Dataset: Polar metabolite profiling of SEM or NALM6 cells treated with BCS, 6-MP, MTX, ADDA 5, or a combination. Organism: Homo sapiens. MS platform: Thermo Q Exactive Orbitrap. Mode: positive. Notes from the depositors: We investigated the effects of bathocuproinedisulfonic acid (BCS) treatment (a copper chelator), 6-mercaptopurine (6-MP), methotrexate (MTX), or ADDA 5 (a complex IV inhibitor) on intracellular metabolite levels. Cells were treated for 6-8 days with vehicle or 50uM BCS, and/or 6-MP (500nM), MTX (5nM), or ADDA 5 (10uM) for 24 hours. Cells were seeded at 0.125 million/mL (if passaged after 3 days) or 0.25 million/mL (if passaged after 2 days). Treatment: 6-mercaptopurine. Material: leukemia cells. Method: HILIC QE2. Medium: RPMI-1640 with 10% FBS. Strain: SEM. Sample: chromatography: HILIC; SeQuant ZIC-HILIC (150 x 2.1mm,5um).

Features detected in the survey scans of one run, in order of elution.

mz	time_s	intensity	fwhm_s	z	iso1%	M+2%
210.135	350	2.7e5	14	-	-	-
210.099	350	2.7e5	14	-	-	-
157.072	350	2.7e5	12	-	-	-
234.135	350	2.6e5	10	-	-	-
212.114	350	2.6e5	10	-	-	-
270.054	350	2.5e5	17	-	-	-
238.130	350	2.5e5	7	-	-	-
335.080	350	2.4e5	14	-	-	-
235.130	350	2.4e5	13	-	-	-
90.091	350	2.4e5	9	-	-	-
86.072	350	2.3e5	9	-	-	-
162.103	350	2.3e5	9	-	-	-
212.103	350	2.3e5	10	-	-	-
173.103	350	2.3e5	7	-	-	-
169.061	350	2.2e5	15	-	-	-
203.093	350	2.2e5	9	-	-	-
145.061	350	2.1e5	9	-	-	-
200.093	350	2.1e5	10	-	-	-
116.071	350	1.9e5	17	-	-	-
230.104	350	1.7e5	13	-	-	-
210.087	350	1.7e5	12	-	-	-
82.065	350	1.6e5	13	-	-	-
196.119	352	1.0e6	23	-	-	-
413.976	352	5.9e5	74	-	-	-
89.997	352	5.4e5	12	-	-	-
99.068	352	4.8e5	19	-	-	-
813.975	352	3.7e5	20	-	-	-
124.076	352	2.7e5	9	-	-	-
199.071	352	2.2e5	38	-	-	-
286.074	352	2.1e5	15	-	-	-
103.500	352	1.6e5	30	-	-	-
166.109	353	1.5e6	78	-	-	-
115.050	353	9.0e5	15	-	-	-
124.095	353	3.8e5	25	-	-	-
124.096	353	2.7e5	14	-	-	-
431.093	356	1.5e6	15	-	-	-
144.982	356	1.3e6	13	-	-	-
271.038	356	1.0e6	7	-	-	-
245.076	356	1.0e6	7	-	-	-
171.076	356	8.7e5	12	-	-	-
